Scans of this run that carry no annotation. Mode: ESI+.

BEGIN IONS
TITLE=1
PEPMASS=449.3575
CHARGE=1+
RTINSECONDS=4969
86.110 15
99.120 23
141.120 95
142.132 54
143.177 23
150.102 7
289.120 45
290.164 100
291.181 94
308.272 22
309.166 29
391.287 9
431.394 18
432.360 9
END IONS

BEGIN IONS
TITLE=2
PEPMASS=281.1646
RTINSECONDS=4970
94.967 13
102.020 10
104.993 15
149.024 73
149.069 13
150.027 94
151.028 100
211.870 12
220.007 12
249.175 12
281.164 27
END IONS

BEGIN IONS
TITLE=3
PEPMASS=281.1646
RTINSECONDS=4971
149.043 10
150.086 13
151.045 15
205.113 30
206.142 49
207.167 100
221.272 3
222.124 2
263.232 15
END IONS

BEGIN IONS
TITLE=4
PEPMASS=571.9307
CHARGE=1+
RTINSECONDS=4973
273.121 18
274.045 19
383.356 31
411.411 17
431.223 46
432.168 21
486.774 16
513.447 22
536.552 18
553.460 16
554.543 66
555.510 40
562.967 100
563.626 31
END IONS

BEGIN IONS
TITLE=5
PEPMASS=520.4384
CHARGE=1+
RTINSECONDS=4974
241.206 5
323.345 5
371.165 5
434.988 6
446.405 5
447.296 7
460.429 5
461.418 29
462.301 15
463.096 5
478.870 4
502.483 70
503.394 100
504.403 8
END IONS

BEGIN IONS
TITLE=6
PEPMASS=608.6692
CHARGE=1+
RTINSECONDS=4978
353.428 6
552.450 6
590.789 100
591.758 51
END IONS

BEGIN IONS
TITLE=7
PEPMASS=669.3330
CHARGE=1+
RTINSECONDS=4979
181.157 4
295.266 93
311.347 5
340.018 38
436.026 4
550.788 22
551.974 7
552.849 21
567.086 7
633.594 4
650.666 10
651.765 34
652.371 100
661.246 8
END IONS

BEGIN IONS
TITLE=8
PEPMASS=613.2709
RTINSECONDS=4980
239.248 38
339.917 38
356.075 11
357.034 11
358.111 12
431.320 6
469.269 6
507.251 6
555.323 9
578.566 6
583.305 5
594.646 10
595.683 62
596.346 100
END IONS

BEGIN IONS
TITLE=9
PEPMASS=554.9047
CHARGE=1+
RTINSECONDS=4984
297.211 2
298.305 2
354.380 2
470.393 3
536.594 14
537.817 100
538.433 7
END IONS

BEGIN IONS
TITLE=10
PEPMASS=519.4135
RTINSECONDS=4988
227.100 25
335.321 14
344.407 14
369.165 22
372.248 17
434.246 28
435.111 26
458.905 49
461.439 24
484.201 13
501.322 100
502.333 50
511.164 18
513.867 22
END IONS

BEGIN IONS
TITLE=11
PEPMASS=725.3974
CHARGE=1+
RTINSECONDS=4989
333.345 18
340.066 28
351.375 100
364.373 13
580.770 8
608.767 97
627.695 23
666.661 22
682.623 6
690.501 10
706.856 12
707.757 29
708.472 42
716.437 8
END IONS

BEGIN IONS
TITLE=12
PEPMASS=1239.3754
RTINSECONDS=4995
594.901 12
684.268 22
810.769 22
884.048 25
917.069 11
980.141 25
1011.917 24
1035.290 34
1103.552 20
1114.571 15
1197.366 43
1214.479 27
1221.543 100
1222.735 42
END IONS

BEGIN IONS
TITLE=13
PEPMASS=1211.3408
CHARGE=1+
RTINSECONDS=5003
587.893 20
618.922 17
702.867 14
707.930 14
809.395 30
811.709 15
858.264 29
886.755 20
1069.597 13
1075.861 20
1167.769 20
1180.435 21
1193.469 100
1194.662 71
END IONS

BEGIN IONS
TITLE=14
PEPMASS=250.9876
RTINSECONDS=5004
196.966 3
223.977 21
241.988 100
250.988 28
END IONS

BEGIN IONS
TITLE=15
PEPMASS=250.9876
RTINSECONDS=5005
95.111 8
113.116 9
117.069 19
118.095 21
123.129 54
149.147 38
159.204 9
168.972 15
181.128 79
191.227 63
205.127 25
209.215 62
223.012 100
234.246 16
END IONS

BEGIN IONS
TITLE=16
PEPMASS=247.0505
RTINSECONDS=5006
124.067 65
155.868 3
187.010 100
204.963 12
219.178 3
229.227 8
230.053 21
END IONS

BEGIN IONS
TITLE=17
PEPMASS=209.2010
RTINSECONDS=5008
149.035 100
167.062 49
168.019 2
191.050 83
END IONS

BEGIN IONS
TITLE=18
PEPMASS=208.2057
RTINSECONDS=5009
207.194 1
208.120 1
208.136 1
208.169 24
208.206 100
208.238 1
208.255 1
END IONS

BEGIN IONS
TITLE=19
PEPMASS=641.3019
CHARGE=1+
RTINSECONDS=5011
267.277 70
278.191 2
321.255 3
340.064 26
399.331 3
468.401 2
524.689 7
529.061 2
578.895 4
580.515 2
581.481 2
583.579 3
622.676 7
624.242 100
END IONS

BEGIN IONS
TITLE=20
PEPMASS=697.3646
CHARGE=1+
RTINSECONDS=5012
311.345 34
312.373 5
323.313 100
340.098 22
457.354 4
552.712 12
566.797 5
580.765 33
599.702 4
609.220 4
637.675 9
678.739 20
679.734 25
680.433 57
END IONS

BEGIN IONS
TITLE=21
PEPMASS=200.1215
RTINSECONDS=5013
57.989 9
84.103 16
111.150 13
114.134 22
123.013 5
126.146 11
141.095 52
158.090 25
159.180 75
182.023 100
183.175 71
END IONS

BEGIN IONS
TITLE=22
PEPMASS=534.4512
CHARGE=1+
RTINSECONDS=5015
149.011 11
155.038 9
224.803 11
288.909 17
292.704 9
301.220 11
313.935 10
320.663 10
353.038 10
356.851 13
415.861 49
474.874 100
475.873 27
492.885 12
END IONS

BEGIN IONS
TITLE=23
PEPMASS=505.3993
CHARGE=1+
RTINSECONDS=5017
174.169 18
328.299 12
338.268 9
341.312 13
398.361 10
417.108 17
418.222 10
431.461 13
447.403 31
449.326 10
478.467 10
487.344 100
488.269 58
496.801 53
END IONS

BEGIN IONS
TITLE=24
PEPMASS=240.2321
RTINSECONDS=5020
123.001 5
127.154 6
151.148 9
155.187 23
179.200 10
181.176 48
182.093 95
184.178 5
194.170 51
196.172 5
205.134 5
207.218 29
222.158 100
223.131 45
END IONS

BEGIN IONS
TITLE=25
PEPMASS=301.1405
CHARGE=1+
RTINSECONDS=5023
169.206 9
171.085 15
179.079 21
189.039 13
209.124 14
224.200 9
227.264 12
240.234 100
241.107 52
242.948 20
245.061 29
257.248 10
283.261 82
284.216 20
END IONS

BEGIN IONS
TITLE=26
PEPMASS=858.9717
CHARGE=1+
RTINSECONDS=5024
858.393 1
858.470 1
858.545 1
858.623 1
858.691 1
858.973 100
859.238 1
859.302 1
859.383 1
859.459 1
END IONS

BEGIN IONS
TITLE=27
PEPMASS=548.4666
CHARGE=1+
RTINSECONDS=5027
153.122 20
179.131 26
270.222 18
305.293 39
306.112 21
409.267 27
429.383 20
460.454 20
463.488 20
489.356 41
490.474 100
503.259 25
530.571 100
531.486 79
END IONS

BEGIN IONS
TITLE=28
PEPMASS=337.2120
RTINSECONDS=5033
109.113 13
123.161 42
133.089 11
163.104 14
179.232 17
185.119 12
225.762 17
236.092 12
241.300 10
261.080 17
279.119 18
309.241 29
319.290 100
337.209 10
END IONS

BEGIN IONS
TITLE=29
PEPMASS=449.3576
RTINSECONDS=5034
85.060 52
99.121 25
100.119 8
141.086 83
142.123 76
149.094 7
149.977 6
289.129 36
290.155 87
291.087 100
307.275 10
308.153 27
309.184 40
431.530 8
END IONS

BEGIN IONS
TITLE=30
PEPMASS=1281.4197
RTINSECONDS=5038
716.023 26
775.578 34
835.686 36
950.997 28
987.302 30
1027.929 25
1029.998 64
1035.688 25
1221.225 56
1223.529 25
1245.539 31
1249.513 27
1263.681 84
1264.703 100
END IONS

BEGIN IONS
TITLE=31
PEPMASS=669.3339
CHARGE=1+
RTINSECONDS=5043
179.228 3
295.345 67
340.042 21
436.162 10
550.917 21
551.785 4
552.674 20
566.878 3
609.822 13
613.673 4
640.091 3
650.151 3
650.997 15
652.270 100
END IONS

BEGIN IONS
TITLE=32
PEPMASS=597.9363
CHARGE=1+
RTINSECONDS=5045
200.017 13
300.254 19
327.287 20
439.460 14
537.330 25
538.209 40
539.406 43
540.464 13
554.377 15
570.548 18
575.622 25
579.468 26
580.619 100
581.574 75
END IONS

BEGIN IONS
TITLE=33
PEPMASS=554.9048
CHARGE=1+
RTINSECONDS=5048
298.358 4
354.332 4
536.650 15
537.919 100
END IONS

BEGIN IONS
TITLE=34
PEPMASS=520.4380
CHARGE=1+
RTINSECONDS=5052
285.287 8
313.242 9
353.317 6
364.387 7
436.396 6
447.424 15
461.067 24
462.861 10
478.371 8
490.754 6
502.527 80
503.295 100
504.735 6
511.893 13
END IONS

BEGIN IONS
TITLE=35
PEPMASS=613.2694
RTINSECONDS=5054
239.242 44
266.206 6
283.327 6
339.931 23
357.128 22
358.032 18
474.504 6
528.345 6
552.914 12
553.574 7
555.073 5
594.650 10
595.578 25
596.219 100
END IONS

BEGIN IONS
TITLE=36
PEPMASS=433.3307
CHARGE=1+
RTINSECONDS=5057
85.089 35
127.111 64
141.098 78
149.042 23
166.958 3
275.100 100
287.989 3
289.122 79
293.133 23
307.257 24
320.973 3
323.044 2
415.431 5
416.309 5
END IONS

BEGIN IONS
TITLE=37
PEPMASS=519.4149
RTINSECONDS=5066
211.199 12
253.190 13
371.176 10
383.289 9
403.183 9
406.322 17
429.245 18
459.136 34
461.099 16
464.464 13
483.354 14
501.354 100
502.486 72
503.486 24
END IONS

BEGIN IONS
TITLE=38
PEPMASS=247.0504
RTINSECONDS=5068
124.068 72
187.002 100
187.849 2
205.032 10
229.271 5
230.136 26
END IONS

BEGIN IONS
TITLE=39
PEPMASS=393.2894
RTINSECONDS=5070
113.083 16
114.121 6
149.018 36
149.971 42
151.082 20
168.128 13
262.134 6
263.221 5
279.044 8
280.165 35
281.176 44
375.315 18
376.357 100
384.024 5
END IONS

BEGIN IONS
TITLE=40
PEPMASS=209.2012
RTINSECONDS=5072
139.119 8
149.002 100
166.962 43
191.032 77
END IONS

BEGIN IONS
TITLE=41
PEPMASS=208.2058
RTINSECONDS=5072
207.194 1
208.100 1
208.146 1
208.170 23
208.206 100
208.246 1
END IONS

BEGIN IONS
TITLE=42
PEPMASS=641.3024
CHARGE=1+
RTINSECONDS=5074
151.056 4
179.191 4
249.302 10
267.239 85
283.299 5
284.289 8
340.081 41
394.690 4
482.472 4
508.486 6
581.267 9
604.646 5
623.373 26
624.291 100
END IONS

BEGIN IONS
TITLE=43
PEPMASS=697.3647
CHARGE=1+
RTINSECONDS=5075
311.338 14
323.362 100
340.105 36
386.296 4
398.313 6
449.476 4
552.678 4
599.542 8
612.338 8
650.738 6
668.343 5
678.700 10
679.833 38
680.525 69
END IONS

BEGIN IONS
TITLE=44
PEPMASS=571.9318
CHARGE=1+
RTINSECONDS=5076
283.063 12
383.424 14
399.857 14
411.464 13
431.227 42
511.206 19
512.211 12
513.293 28
514.408 18
536.454 29
554.310 49
555.318 64
563.131 100
564.072 24
END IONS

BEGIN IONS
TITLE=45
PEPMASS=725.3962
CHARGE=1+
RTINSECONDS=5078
333.372 34
340.064 14
350.319 15
362.429 11
364.396 10
509.274 14
580.513 9
608.784 88
625.399 9
666.690 28
667.900 17
706.829 23
707.668 60
708.383 100
END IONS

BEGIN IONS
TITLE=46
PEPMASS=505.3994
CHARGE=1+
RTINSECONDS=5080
199.248 19
221.746 25
276.234 19
341.386 19
393.417 33
406.234 21
432.444 22
445.378 70
446.239 19
447.295 24
487.405 100
488.454 48
496.169 38
497.079 59
END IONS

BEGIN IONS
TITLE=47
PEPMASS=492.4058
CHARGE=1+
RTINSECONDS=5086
270.256 30
357.201 30
374.214 15
381.364 12
432.315 30
433.230 12
434.465 21
435.456 12
436.284 19
437.263 12
447.412 100
474.405 57
475.249 54
484.230 34
END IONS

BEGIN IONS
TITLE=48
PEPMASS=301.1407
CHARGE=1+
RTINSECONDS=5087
163.969 17
169.167 14
181.161 42
201.011 42
215.094 17
223.005 23
241.148 84
242.117 16
245.175 71
255.165 51
257.239 21
269.124 28
283.142 100
284.160 52
END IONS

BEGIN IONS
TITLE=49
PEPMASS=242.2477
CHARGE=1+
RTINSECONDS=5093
157.954 5
171.178 3
179.014 2
181.034 4
182.018 76
182.966 21
184.139 100
196.238 35
197.220 4
198.029 2
200.137 14
200.993 4
224.225 9
225.179 14
END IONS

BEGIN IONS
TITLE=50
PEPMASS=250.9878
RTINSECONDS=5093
176.053 2
223.977 18
241.988 77
250.988 100
END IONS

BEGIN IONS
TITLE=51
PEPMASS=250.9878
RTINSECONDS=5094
116.990 14
123.132 10
139.175 10
149.022 10
174.868 13
176.080 20
180.094 12
181.941 11
187.172 13
191.103 29
193.062 12
195.251 23
209.130 15
233.210 100
END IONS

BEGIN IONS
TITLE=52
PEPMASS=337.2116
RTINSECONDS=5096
123.086 7
183.197 12
207.112 6
240.274 4
245.306 7
253.113 4
276.296 7
279.191 7
291.291 8
294.188 5
295.181 8
309.357 4
319.217 100
320.207 5
END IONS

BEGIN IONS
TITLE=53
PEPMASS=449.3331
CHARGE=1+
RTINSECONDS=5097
86.047 15
141.105 100
142.107 66
143.121 11
150.038 7
289.177 33
290.151 94
291.109 83
307.290 12
308.252 34
309.186 31
391.338 8
393.246 7
431.354 14
END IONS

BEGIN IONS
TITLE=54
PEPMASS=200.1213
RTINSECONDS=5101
86.050 8
115.145 9
125.109 18
126.092 19
140.184 100
154.147 31
158.120 32
159.062 13
160.022 27
164.178 16
168.003 13
171.177 6
182.097 70
183.193 39
END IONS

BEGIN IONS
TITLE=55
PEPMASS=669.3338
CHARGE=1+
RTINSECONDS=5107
277.256 12
283.281 8
295.289 89
339.966 33
436.069 5
550.918 14
552.713 13
566.835 5
606.836 4
608.892 4
609.894 5
650.814 13
652.130 100
652.736 4
END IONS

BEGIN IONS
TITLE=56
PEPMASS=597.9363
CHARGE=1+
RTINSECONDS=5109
193.092 25
283.065 28
302.287 28
373.436 26
513.284 61
517.777 31
535.167 30
538.298 79
539.451 28
540.427 44
565.929 33
579.514 94
580.427 46
581.437 100
END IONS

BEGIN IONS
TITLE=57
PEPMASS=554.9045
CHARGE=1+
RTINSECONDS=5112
297.356 6
298.675 2
353.966 3
469.387 3
470.396 4
495.463 4
497.240 2
536.608 20
537.878 100
538.768 3
END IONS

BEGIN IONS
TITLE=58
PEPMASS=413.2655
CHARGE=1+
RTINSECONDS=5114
171.068 6
188.977 3
301.128 100
302.130 10
308.987 2
312.082 2
313.199 3
325.278 2
353.405 6
354.260 3
355.129 3
356.415 5
395.387 12
396.457 4
END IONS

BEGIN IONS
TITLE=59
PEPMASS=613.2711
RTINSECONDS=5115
283.306 6
340.138 19
355.191 8
357.137 9
358.250 10
477.841 8
528.314 8
555.299 7
557.488 8
571.430 5
576.518 5
594.809 17
595.844 41
596.454 100
END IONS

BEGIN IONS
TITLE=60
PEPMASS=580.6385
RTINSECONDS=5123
268.273 9
296.345 17
297.330 6
300.335 5
301.180 24
302.141 18
525.351 6
562.750 100
563.709 69
END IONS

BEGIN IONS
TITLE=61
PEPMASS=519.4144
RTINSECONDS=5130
179.123 23
199.176 18
295.345 22
383.362 11
443.343 13
449.531 17
459.217 29
460.270 11
461.478 14
473.401 14
489.730 40
501.531 100
502.519 31
503.400 13
END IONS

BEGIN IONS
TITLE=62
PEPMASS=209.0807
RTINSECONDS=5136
139.176 6
149.048 100
166.159 3
167.054 55
168.147 2
182.224 6
191.050 86
END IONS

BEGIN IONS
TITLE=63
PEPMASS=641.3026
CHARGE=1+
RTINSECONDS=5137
266.733 4
327.253 3
340.151 34
341.413 7
345.184 3
497.535 3
524.733 8
566.883 3
578.934 3
583.433 7
609.778 3
622.725 16
623.805 37
624.429 100
END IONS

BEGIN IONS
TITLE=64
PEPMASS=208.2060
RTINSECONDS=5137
207.194 1
208.136 1
208.170 22
208.206 100
208.237 1
END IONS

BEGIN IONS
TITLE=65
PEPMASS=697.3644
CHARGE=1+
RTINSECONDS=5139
195.163 3
304.156 5
322.347 3
323.390 100
340.050 33
559.451 3
561.149 4
577.606 4
580.735 11
599.680 6
637.638 5
639.576 5
678.847 24
680.268 90
END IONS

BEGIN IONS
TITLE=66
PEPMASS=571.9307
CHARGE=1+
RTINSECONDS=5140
283.318 16
293.141 24
383.348 21
411.261 22
431.242 50
432.152 26
436.493 15
513.488 19
514.396 14
553.330 31
554.536 100
555.474 59
563.320 100
564.126 39
END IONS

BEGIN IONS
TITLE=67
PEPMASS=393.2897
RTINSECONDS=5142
114.130 9
148.992 48
150.015 51
151.033 31
167.096 14
168.045 17
262.016 28
263.235 11
279.094 20
280.203 59
281.188 59
333.272 9
375.277 55
376.336 100
END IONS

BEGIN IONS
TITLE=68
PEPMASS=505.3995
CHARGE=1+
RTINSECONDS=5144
235.186 18
307.824 14
309.057 14
341.752 19
370.866 14
393.341 21
447.346 54
460.085 14
462.385 11
464.312 17
478.754 12
487.413 100
488.548 31
497.093 80
END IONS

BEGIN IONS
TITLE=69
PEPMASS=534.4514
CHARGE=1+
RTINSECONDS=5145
169.919 8
245.250 9
288.910 14
296.331 15
300.913 18
302.907 11
318.934 10
339.142 8
345.812 8
347.921 12
415.861 76
433.869 11
474.872 100
475.872 27
END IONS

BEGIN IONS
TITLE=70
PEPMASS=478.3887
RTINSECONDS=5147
102.036 18
310.221 16
342.070 20
352.333 16
419.062 39
420.368 44
433.454 18
436.406 19
437.318 22
446.254 14
447.417 22
460.242 100
461.447 65
462.722 16
END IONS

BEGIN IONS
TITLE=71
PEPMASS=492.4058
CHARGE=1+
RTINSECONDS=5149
137.167 18
355.313 25
357.131 29
380.053 29
392.773 17
411.235 22
433.282 19
435.431 24
447.373 100
450.097 37
465.479 29
474.520 71
475.322 55
484.024 20
END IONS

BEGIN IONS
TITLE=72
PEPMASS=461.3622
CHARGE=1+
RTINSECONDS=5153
85.113 38
99.096 40
113.116 4
141.128 87
149.046 17
155.122 62
167.126 4
287.305 3
289.099 100
303.139 90
307.183 42
321.199 35
443.325 5
444.360 3
END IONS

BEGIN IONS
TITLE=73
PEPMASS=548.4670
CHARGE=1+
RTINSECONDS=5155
270.269 24
306.191 21
385.350 24
386.986 19
409.299 23
412.790 18
475.534 32
489.557 32
490.255 23
491.399 19
504.833 21
513.344 17
530.642 55
531.484 100
END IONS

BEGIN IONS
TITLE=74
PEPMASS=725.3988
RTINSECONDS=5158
340.104 36
351.412 100
364.997 20
400.687 11
608.857 62
627.763 33
664.597 10
665.561 29
666.645 35
689.704 11
706.590 17
707.776 49
708.672 87
717.198 14
END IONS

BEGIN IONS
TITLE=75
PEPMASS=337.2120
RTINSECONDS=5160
81.098 22
95.132 10
119.106 18
199.243 19
217.162 12
221.237 31
235.076 17
240.230 9
252.930 15
263.218 15
291.270 11
301.370 37
319.331 100
320.316 31
END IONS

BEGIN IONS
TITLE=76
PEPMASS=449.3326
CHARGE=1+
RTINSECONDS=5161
100.116 15
141.121 94
142.121 56
148.993 6
150.075 6
168.984 4
289.174 37
290.155 93
291.201 100
307.131 13
308.199 29
309.299 40
393.056 4
431.438 11
END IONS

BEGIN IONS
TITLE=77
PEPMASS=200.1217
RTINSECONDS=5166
85.119 7
100.067 26
103.131 17
104.063 8
115.039 20
158.983 35
171.114 9
182.129 22
183.090 100
END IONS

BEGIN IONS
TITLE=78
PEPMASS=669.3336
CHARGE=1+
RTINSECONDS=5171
295.307 74
340.125 21
412.307 3
436.051 4
534.954 7
541.549 3
550.852 17
551.677 5
552.704 11
566.707 5
650.817 15
652.207 100
652.824 4
658.015 3
END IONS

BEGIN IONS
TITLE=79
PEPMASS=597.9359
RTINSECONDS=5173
357.173 15
442.755 13
510.847 12
537.675 43
540.036 31
541.585 17
552.399 13
559.174 19
563.581 15
579.652 49
580.614 47
581.518 100
588.881 14
589.508 21
END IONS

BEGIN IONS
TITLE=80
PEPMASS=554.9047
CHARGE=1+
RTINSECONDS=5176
271.040 3
470.408 5
536.851 18
537.893 100
538.648 5
END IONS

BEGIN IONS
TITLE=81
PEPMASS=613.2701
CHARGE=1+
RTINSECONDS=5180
239.299 32
264.314 9
340.028 24
358.185 8
372.347 5
385.374 5
425.430 5
528.319 5
553.518 6
555.569 5
557.465 6
580.565 4
594.558 13
596.154 100
END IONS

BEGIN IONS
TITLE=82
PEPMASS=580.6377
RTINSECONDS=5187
268.282 7
296.293 25
297.354 8
301.021 36
302.133 29
312.253 18
324.326 23
325.323 7
352.385 10
562.645 100
563.629 56
END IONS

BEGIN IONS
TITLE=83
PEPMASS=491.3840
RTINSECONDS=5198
116.091 10
252.212 8
265.180 10
361.671 8
379.202 26
419.258 12
431.396 23
433.260 13
435.350 36
448.290 12
454.444 8
473.531 100
474.380 21
483.017 21
END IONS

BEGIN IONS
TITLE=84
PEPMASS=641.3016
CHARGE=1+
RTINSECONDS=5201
267.198 70
283.916 5
339.948 32
395.382 6
458.366 3
505.185 3
579.863 4
581.470 5
583.333 4
605.500 3
621.969 6
623.340 38
624.332 100
630.140 6
END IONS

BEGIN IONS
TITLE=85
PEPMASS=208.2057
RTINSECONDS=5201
100.111 1
208.206 100
END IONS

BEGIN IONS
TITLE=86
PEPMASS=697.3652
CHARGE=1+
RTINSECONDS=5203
305.380 30
311.266 34
312.244 7
323.260 100
340.058 31
527.323 5
549.466 5
553.450 5
580.649 6
639.561 12
669.862 7
678.862 16
679.842 25
680.457 90
END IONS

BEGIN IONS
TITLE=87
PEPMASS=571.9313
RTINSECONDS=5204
293.115 25
350.394 31
370.291 12
431.041 58
432.082 22
436.134 19
512.350 26
513.320 24
514.555 18
553.396 12
554.469 100
555.579 41
562.904 84
563.535 95
END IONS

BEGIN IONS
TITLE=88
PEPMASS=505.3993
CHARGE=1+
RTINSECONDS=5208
170.186 15
192.900 28
196.162 16
253.230 24
310.358 21
374.799 18
392.404 15
406.305 24
411.439 15
445.499 29
447.699 43
488.274 65
497.035 100
497.733 13
END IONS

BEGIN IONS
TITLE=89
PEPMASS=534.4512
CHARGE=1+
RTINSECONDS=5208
160.967 8
266.169 7
296.331 12
300.912 12
302.912 9
304.914 7
320.921 10
347.923 9
372.843 8
415.861 54
432.861 10
449.865 7
474.872 100
475.872 22
END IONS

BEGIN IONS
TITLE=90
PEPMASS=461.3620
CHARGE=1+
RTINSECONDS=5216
83.116 11
141.133 84
149.037 12
155.202 63
167.123 5
289.096 100
303.103 85
307.157 44
321.209 34
387.254 3
401.433 2
403.338 4
443.424 5
END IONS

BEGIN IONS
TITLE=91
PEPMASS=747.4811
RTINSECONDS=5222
301.249 18
469.381 100
606.688 4
729.983 6
730.747 4
END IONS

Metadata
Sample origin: Homo sapiens
MS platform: LTQ Orbitrap Velos
Study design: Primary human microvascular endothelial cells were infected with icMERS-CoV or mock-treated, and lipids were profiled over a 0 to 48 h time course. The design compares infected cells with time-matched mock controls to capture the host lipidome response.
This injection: material: primary human microvascular endothelial cells; extract: MPLEx chloroform phase (lipids); time: 36 h; method: lipidomics, positive mode, HSS T3 column, LTQ Orbitrap Velos; treatment: icMERS-CoV infection
Project: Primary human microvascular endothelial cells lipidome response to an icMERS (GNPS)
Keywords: omics, lipidomics, MERS-CoV
